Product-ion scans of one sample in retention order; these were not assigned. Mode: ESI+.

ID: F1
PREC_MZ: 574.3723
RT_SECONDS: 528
# m/z	intensità
95.0866	106
133.0861	113
184.8904	97
242.8521	92
337.3105	541
338.3170	188
339.3189	94
572.0328	171
574.3712	10000
//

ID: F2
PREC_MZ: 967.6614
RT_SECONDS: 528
# m/z	intensità
307.2656	484
311.2968	231
965.6479	296
966.1107	223
967.6613	10000
//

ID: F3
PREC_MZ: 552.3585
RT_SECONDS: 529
# m/z	intensità
281.0547	145
284.8115	141
337.3133	607
338.3174	321
355.0663	141
356.0693	176
550.6312	1307
552.3585	10000
//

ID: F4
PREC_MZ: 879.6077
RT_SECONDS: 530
# m/z	intensità
311.2938	87
312.2998	80
877.5919	51
879.6071	10000
//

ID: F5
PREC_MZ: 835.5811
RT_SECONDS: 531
# m/z	intensità
311.2951	86
312.2977	59
833.5636	258
835.5800	10000
//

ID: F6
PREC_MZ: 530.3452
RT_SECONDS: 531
# m/z	intensità
83.0857	384
337.3124	694
338.3163	421
530.3428	10000
//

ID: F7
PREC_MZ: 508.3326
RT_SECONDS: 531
# m/z	intensità
256.2617	459
283.2624	295
337.3101	538
338.3167	245
508.3311	10000
//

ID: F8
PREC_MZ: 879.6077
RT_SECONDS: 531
# m/z	intensità
307.2630	625
337.3099	428
877.5992	518
879.6081	10000
//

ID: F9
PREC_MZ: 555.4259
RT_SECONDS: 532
# m/z	intensità
197.0911	171
223.0616	228
355.0737	293
552.8572	239
553.3224	189
553.3900	180
555.4265	10000
//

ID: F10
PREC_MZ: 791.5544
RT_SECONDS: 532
# m/z	intensità
312.2981	56
789.5384	531
791.5543	10000
//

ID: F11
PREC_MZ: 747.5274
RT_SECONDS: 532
# m/z	intensità
747.5280	10000
//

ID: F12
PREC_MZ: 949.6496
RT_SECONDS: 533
# m/z	intensità
89.0596	57
307.2644	63
337.3071	67
338.3128	51
791.5558	152
792.5635	81
949.6498	10000
//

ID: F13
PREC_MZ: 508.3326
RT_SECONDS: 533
# m/z	intensità
80.9503	4033
184.8892	3333
197.0761	3416
227.2001	4197
256.2655	10000
283.2650	6338
508.3312	3169
//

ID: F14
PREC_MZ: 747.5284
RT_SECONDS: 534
# m/z	intensità
311.2963	58
312.2980	56
745.5111	245
747.5276	10000
//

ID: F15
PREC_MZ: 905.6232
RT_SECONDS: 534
# m/z	intensità
133.0876	52
337.3101	105
338.3184	107
747.5220	82
905.6237	10000
//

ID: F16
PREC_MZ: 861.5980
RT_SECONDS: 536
# m/z	intensità
307.2665	135
337.3025	65
338.3159	77
730.5071	72
808.5155	62
861.5975	10000
//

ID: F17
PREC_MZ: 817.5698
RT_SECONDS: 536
# m/z	intensità
307.2616	61
337.3124	61
817.5708	10000
//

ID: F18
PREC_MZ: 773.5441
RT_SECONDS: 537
# m/z	intensità
337.3154	61
773.5443	10000
//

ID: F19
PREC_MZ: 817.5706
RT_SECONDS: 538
# m/z	intensità
307.2691	298
752.5095	209
815.5566	300
817.5714	10000
//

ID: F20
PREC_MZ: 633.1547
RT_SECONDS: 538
# m/z	intensità
223.0643	390
225.0413	336
299.0649	290
300.0606	269
301.0646	272
355.0720	398
356.0724	689
357.0689	851
358.0692	395
633.1529	10000
//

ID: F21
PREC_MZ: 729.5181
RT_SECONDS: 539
# m/z	intensità
307.2627	102
729.5179	10000
//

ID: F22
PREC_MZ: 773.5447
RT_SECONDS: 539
# m/z	intensità
307.2628	847
308.2719	372
342.7695	226
773.5414	10000
//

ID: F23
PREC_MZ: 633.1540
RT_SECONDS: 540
# m/z	intensità
133.0876	656
171.1384	866
225.0617	656
227.2018	1185
301.0645	1172
307.2625	847
356.0679	592
357.0733	1649
631.4420	605
633.1532	10000
//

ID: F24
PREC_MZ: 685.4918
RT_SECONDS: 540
# m/z	intensità
307.2639	148
685.4919	10000
//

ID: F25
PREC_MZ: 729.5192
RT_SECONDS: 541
# m/z	intensità
89.0607	2295
133.0881	1709
222.9771	1290
284.8146	1943
307.2717	3267
664.4382	1658
670.7641	1390
685.4575	1558
726.4691	1490
729.5144	10000
//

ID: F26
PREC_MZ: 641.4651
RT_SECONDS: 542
# m/z	intensità
153.0045	194
283.2710	259
307.2640	324
638.4075	90
641.4639	10000
//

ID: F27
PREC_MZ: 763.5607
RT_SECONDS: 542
# m/z	intensità
89.0625	158
284.8215	269
307.2646	328
710.4515	170
761.5498	308
763.5603	10000
//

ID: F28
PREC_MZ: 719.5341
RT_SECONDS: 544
# m/z	intensità
133.0865	90
284.8181	52
307.2701	131
342.7902	57
717.5194	53
719.5347	10000
//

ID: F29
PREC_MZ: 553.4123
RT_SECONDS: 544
# m/z	intensità
199.1689	502
225.0452	464
550.6315	4353
551.6371	2034
553.4139	10000
//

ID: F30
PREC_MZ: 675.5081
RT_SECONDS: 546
# m/z	intensità
162.9075	67
227.1938	50
673.4911	52
675.5092	10000
//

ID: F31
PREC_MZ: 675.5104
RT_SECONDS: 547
# m/z	intensità
125.0961	272
133.0847	316
177.1133	240
184.8905	303
263.2392	211
284.8140	277
307.2640	331
308.2663	228
673.4788	188
675.5106	10000
//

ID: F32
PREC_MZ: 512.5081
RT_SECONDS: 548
# m/z	intensità
134.0601	422
256.2655	10000
257.2709	1672
258.1830	381
283.2658	7881
284.2711	1517
311.2976	384
510.3503	1311
510.8512	1013
512.5105	6147
//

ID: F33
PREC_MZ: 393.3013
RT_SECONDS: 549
# m/z	intensità
149.0245	9668
150.0282	1026
281.1761	1093
393.3008	10000
//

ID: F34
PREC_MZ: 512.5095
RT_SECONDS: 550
# m/z	intensità
228.2349	312
256.2653	10000
257.2705	1737
274.2762	609
283.2656	7837
284.2706	1833
311.2967	497
512.5087	7832
//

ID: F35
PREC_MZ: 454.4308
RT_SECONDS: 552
# m/z	intensità
121.1015	1368
138.1285	5947
166.1240	5674
184.1344	2795
268.3000	1699
270.3175	10000
271.3222	1848
408.4225	3296
413.2686	1263
436.4200	1826
//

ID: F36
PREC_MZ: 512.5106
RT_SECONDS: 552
# m/z	intensità
88.0766	379
102.0928	345
228.2337	751
256.2654	10000
257.2706	2391
274.2763	922
283.2662	9341
284.2685	2084
311.2983	500
512.5090	8193
//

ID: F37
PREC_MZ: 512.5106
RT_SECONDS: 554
# m/z	intensità
228.2334	359
256.2660	10000
257.2690	1361
274.2791	872
283.2663	8149
284.2709	1665
285.2739	359
311.2934	779
512.5087	8320
//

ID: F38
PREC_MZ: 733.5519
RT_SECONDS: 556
# m/z	intensità
184.8901	314
227.2038	1659
228.2053	408
307.2676	571
308.2690	286
447.7149	226
730.4866	1545
730.9954	1337
731.4963	443
733.5522	10000
//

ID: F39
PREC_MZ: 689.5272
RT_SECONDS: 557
# m/z	intensità
184.8892	185
190.9042	207
354.0790	197
641.4291	155
686.4611	622
686.9608	463
687.4760	396
689.5281	10000
//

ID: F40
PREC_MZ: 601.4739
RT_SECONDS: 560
# m/z	intensità
284.8204	260
598.4123	1438
598.9195	563
599.4181	249
599.9141	164
601.4728	10000
//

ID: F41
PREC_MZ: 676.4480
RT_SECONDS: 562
# m/z	intensità
184.8876	249
227.2024	2068
284.8174	458
307.2646	513
308.2714	284
342.7785	282
578.3798	204
656.0925	259
674.7566	591
676.4477	10000
//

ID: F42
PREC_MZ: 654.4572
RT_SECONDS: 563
# m/z	intensità
195.1296	688
227.2030	10000
228.2062	2469
263.2444	663
//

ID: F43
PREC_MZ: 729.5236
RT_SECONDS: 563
# m/z	intensità
227.2035	67
685.4454	71
729.5235	10000
//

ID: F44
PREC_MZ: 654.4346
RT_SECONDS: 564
# m/z	intensità
119.0871	120
133.0835	187
227.2036	1567
228.2086	306
284.8192	152
399.2422	177
446.7173	129
652.3763	144
652.7616	143
654.4316	10000
//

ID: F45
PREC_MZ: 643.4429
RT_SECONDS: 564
# m/z	intensità
80.9520	578
89.0594	547
227.2026	10000
228.2065	2155
284.8172	872
307.2636	1366
627.0721	716
641.4240	2871
641.7515	1962
643.4462	1565
//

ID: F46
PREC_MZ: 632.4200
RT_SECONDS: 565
# m/z	intensità
227.2038	1375
228.2092	179
284.8197	84
632.4195	10000
//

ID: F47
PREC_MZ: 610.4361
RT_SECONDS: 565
# m/z	intensità
227.2036	10000
228.2073	1567
585.4033	313
//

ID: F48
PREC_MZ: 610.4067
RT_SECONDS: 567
# m/z	intensità
95.0867	57
227.2034	1091
228.2057	167
610.4061	10000
//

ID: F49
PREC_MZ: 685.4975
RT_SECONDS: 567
# m/z	intensità
223.0663	474
285.0123	270
299.0657	285
341.0219	237
355.0773	714
356.0734	317
357.0751	201
359.0320	551
429.0959	258
685.4966	10000
//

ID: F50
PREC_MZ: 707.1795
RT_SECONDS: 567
# m/z	intensità
223.0658	258
285.0142	346
299.0714	300
307.2643	293
339.3274	502
355.0790	343
356.0754	459
357.0741	564
610.4087	228
707.1780	10000
//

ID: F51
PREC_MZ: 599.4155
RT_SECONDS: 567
# m/z	intensità
227.2033	10000
228.2074	1870
597.3881	830
597.7242	719
//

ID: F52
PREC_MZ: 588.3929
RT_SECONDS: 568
# m/z	intensità
227.2032	1060
228.2076	216
558.0215	72
588.3926	10000
//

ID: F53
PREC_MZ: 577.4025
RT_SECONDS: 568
# m/z	intensità
227.2029	10000
228.2073	1425
//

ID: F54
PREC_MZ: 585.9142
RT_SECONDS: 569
# m/z	intensità
227.2029	10000
228.2057	1301
558.0229	463
//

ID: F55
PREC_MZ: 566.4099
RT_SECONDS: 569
# m/z	intensità
133.0872	360
227.2035	10000
228.2070	1560
284.2978	330
//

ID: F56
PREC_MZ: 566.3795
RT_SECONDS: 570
# m/z	intensità
227.2031	1152
228.2068	163
566.3786	10000
//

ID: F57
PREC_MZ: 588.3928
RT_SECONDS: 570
# m/z	intensità
184.8931	158
227.2044	1085
228.2053	206
310.3081	119
346.7984	98
558.0225	486
559.0256	119
586.0621	153
588.3923	10000
//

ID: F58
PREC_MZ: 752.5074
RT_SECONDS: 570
# m/z	intensità
89.0612	197
133.0877	347
284.8170	254
307.2652	1271
308.2716	318
566.8854	181
603.3777	1608
603.8831	829
604.3824	435
752.5078	10000
//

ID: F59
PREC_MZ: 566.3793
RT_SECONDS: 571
# m/z	intensità
227.2034	700
228.2060	129
284.2996	129
311.2961	58
566.3790	10000
//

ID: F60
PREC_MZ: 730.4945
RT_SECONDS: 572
# m/z	intensità
89.0607	329
133.0878	266
137.1319	190
190.9039	158
307.2682	1231
581.3660	1573
581.8635	680
582.3715	181
582.8709	285
730.4958	10000
//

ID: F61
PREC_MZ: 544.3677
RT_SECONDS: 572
# m/z	intensità
227.2036	977
228.2056	75
541.5500	73
544.3652	10000
//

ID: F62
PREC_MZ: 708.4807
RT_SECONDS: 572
# m/z	intensità
284.8127	124
307.2662	867
308.2709	151
321.2477	81
544.3697	112
559.3531	1696
559.8535	953
560.3572	345
560.8589	134
708.4811	10000
//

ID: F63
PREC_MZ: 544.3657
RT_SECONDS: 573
# m/z	intensità
227.2028	585
228.2085	70
544.3646	10000
//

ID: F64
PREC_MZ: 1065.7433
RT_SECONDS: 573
# m/z	intensità
227.2046	308
228.2051	203
1061.7826	55
1065.7430	10000
//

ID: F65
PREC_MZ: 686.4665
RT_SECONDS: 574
# m/z	intensità
80.9472	143
133.0867	145
284.8178	145
307.2641	673
321.2443	148
355.0768	174
537.3404	1320
537.8391	1168
538.3504	514
686.4662	10000
//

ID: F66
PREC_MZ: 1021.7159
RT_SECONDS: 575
# m/z	intensità
227.2029	314
228.2067	131
1021.7152	10000
//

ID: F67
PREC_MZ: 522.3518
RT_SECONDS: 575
# m/z	intensità
227.2025	411
522.3510	10000
//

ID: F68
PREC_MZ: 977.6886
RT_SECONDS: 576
# m/z	intensità
227.2034	271
228.2068	98
977.6884	10000
//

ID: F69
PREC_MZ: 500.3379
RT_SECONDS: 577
# m/z	intensità
184.8914	249
227.2020	904
251.0809	195
500.3371	10000
//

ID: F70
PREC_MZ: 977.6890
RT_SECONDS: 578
# m/z	intensità
227.2035	309
228.2072	148
977.6887	10000
//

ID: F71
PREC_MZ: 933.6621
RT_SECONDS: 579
# m/z	intensità
227.2031	228
228.2060	111
933.6619	10000
//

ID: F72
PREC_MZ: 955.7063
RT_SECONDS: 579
# m/z	intensità
227.2026	10000
228.2064	2002
271.2295	368
951.6361	1428
952.6381	964
953.6996	1155
//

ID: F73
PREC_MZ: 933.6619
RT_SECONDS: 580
# m/z	intensità
227.2030	245
228.2069	125
933.6620	10000
//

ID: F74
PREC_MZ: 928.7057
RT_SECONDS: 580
# m/z	intensità
227.2031	10000
228.2072	1467
928.7068	1107
//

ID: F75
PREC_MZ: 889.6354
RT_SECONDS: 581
# m/z	intensità
227.2032	191
228.2065	100
889.6358	10000
//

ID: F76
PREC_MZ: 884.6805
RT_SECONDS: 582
# m/z	intensità
227.2031	10000
228.2066	1552
884.6787	1234
//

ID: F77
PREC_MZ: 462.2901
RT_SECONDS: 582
# m/z	intensità
207.0185	2869
227.2029	10000
228.2049	2216
251.0461	2460
253.0404	1439
279.0755	1190
295.0718	2142
297.0687	1017
339.1009	1643
427.1536	1530
//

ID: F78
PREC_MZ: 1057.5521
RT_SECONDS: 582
# m/z	intensità
889.6355	10000
890.6387	5244
891.6381	1434
892.6551	401
//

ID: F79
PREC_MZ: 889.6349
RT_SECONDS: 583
# m/z	intensità
227.2029	240
228.2065	122
889.6349	10000
//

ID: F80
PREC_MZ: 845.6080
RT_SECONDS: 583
# m/z	intensità
227.2032	123
228.2068	75
845.6085	10000
//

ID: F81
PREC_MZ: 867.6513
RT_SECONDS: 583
# m/z	intensità
227.2028	10000
228.2063	1624
864.5851	434
865.6520	2189
867.6555	385
//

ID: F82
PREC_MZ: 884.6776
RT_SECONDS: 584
# m/z	intensità
227.2031	10000
228.2067	1866
//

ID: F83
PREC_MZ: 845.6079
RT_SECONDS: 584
# m/z	intensità
227.2031	139
228.2064	88
845.6082	10000
//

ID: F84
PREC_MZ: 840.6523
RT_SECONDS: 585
# m/z	intensità
227.2031	10000
228.2064	1534
840.6525	823
//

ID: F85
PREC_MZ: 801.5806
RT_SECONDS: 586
# m/z	intensità
227.2029	105
228.2066	60
801.5809	10000
//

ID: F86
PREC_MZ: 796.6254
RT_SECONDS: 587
# m/z	intensità
227.2029	10000
228.2066	1469
796.6239	869
//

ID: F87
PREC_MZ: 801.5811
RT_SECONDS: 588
# m/z	intensità
227.2031	110
228.2064	58
801.5811	10000
//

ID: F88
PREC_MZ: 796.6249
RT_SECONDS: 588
# m/z	intensità
227.2029	10000
228.2064	1644
796.6246	610
//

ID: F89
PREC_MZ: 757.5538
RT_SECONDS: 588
# m/z	intensità
227.2024	54
757.5541	10000
//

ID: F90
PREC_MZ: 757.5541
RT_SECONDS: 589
# m/z	intensità
227.2027	58
757.5544	10000
//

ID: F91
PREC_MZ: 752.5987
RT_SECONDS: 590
# m/z	intensità
227.2030	10000
228.2064	1555
709.3893	426
752.5985	520
//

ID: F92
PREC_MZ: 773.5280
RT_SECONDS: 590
# m/z	intensità
184.8918	136
284.8190	195
773.5284	10000
//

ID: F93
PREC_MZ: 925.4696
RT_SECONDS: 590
# m/z	intensità
757.5536	10000
758.5573	4585
759.5613	1323
922.0233	6611
923.0233	1548
//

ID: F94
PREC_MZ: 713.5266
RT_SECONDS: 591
# m/z	intensità
713.5269	10000
//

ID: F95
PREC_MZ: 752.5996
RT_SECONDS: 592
# m/z	intensità
227.2027	8872
228.2053	1427
709.3911	10000
710.3927	3767
711.3896	5542
712.3885	1910
//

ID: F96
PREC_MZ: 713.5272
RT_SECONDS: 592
# m/z	intensità
713.5274	10000
713.8842	57
//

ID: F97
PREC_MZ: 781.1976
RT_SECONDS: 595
# m/z	intensità
140.0677	589
227.2039	1387
283.2632	599
284.8173	814
342.7715	768
355.0783	850
356.0754	1044
357.0714	1069
447.3468	732
781.1948	10000
//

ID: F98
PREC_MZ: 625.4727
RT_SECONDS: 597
# m/z	intensità
393.9754	345
476.0005	323
477.9940	554
540.0125	1168
558.0222	409
622.0361	10000
623.0388	2467
625.4727	6646
//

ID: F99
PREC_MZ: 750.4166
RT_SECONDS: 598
# m/z	intensità
80.9485	895
190.9051	511
284.8159	323
413.2739	511
709.3907	10000
710.3903	5039
711.3890	6118
712.3890	2260
//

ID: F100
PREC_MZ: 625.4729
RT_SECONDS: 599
# m/z	intensità
393.9747	74
475.9981	77
477.9955	124
540.0126	276
558.0231	95
622.0364	2203
623.0383	545
625.4728	10000
//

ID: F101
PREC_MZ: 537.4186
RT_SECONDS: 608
# m/z	intensità
184.8905	500
256.2655	3003
257.2719	359
282.2840	1189
283.2653	1921
284.2964	1479
299.3094	396
311.2980	2163
408.7940	376
537.4186	10000
//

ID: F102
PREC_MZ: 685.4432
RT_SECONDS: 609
# m/z	intensità
64.9799	574
140.0689	594
158.9700	546
184.8904	781
190.9034	1748
242.8517	580
284.8133	740
683.5152	8604
683.7839	587
685.4435	10000
//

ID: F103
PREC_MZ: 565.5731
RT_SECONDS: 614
# m/z	intensità
281.2972	2446
282.2820	8770
283.2851	1772
299.3084	2539
300.3121	897
309.3301	2379
310.3133	10000
311.3185	2188
327.3415	2627
328.3450	967
//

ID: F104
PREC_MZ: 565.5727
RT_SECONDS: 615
# m/z	intensità
281.2977	1658
282.2826	9668
283.2865	2139
299.3087	2196
309.3309	1489
310.3134	10000
311.3175	2004
327.3394	2225
328.3420	671
565.5690	726
//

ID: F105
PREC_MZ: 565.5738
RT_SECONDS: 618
# m/z	intensità
281.2989	1715
282.2824	10000
283.2855	1995
299.3088	2250
300.3135	612
309.3288	2017
310.3144	9512
311.3172	2205
327.3403	2218
565.5723	781
//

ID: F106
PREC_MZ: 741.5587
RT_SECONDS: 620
# m/z	intensità
107.9677	279
140.0665	309
284.8168	348
741.5566	10000
//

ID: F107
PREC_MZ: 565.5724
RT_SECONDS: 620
# m/z	intensità
281.2968	1901
282.2818	9580
283.2849	1923
299.3078	2362
309.3293	2203
310.3140	10000
311.3182	2314
327.3405	2263
328.3432	513
565.5734	873
//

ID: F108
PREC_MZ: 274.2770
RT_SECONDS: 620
# m/z	intensità
106.0891	529
148.0866	574
254.2481	916
256.2647	1450
274.2774	10000
//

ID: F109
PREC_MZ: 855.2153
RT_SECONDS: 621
# m/z	intensità
223.0661	876
355.0703	2324
356.0739	1555
357.0710	1689
358.0704	619
371.1042	940
372.1086	837
431.0904	690
853.5693	905
855.2199	10000
//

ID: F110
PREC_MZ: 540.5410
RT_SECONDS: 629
# m/z	intensità
80.9481	893
256.2673	9453
257.2690	1086
282.2821	1786
283.2678	4153
284.2961	5000
285.2979	870
311.2970	5312
312.3024	1764
540.5418	10000
//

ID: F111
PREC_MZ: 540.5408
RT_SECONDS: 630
# m/z	intensità
256.2656	8184
257.2701	1021
274.2791	911
282.2788	2722
283.2652	3650
284.2980	4036
311.2989	6396
312.2978	1388
537.3470	843
540.5386	10000
//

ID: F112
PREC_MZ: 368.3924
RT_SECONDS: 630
# m/z	intensità
82.9447	746
88.0783	654
158.9638	551
368.3929	10000
//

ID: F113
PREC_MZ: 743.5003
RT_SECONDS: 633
# m/z	intensità
140.0694	437
299.0567	281
307.2680	596
359.0278	300
437.1983	341
603.3787	1248
603.8826	1373
604.3680	300
743.5013	10000
//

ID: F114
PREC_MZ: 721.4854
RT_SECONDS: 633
# m/z	intensità
140.0694	295
307.2649	497
437.1892	404
495.2703	301
581.3649	1725
581.8660	1006
582.3637	676
582.8680	519
685.4459	1528
721.4858	10000
//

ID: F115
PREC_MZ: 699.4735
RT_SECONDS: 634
# m/z	intensità
80.9495	365
216.9257	184
227.2067	174
307.2659	574
308.2717	189
355.0777	281
559.3566	2205
559.8546	704
657.3821	199
699.4736	10000
//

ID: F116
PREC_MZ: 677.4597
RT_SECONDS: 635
# m/z	intensità
184.8904	272
342.7760	599
495.2710	269
537.3381	2703
537.8384	1667
538.3385	272
607.4018	338
675.4320	288
675.4706	374
677.4567	10000
//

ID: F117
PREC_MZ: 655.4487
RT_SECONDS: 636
# m/z	intensità
80.9510	440
216.9221	379
515.3239	2849
515.8240	1688
516.3359	636
517.3590	477
655.4453	10000
//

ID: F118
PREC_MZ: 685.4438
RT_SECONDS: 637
# m/z	intensità
158.9626	326
353.2655	280
619.5358	417
682.4664	298
685.4444	10000
//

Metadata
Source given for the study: Marine Sediment
Mass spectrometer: impact
Extract: 50% methanol
Material: marine reef sediment
Method: C18 RP-UHPLC, positive mode, Bruker maXis Impact
Study: SEED Sediment Samples Dec 2018
Repository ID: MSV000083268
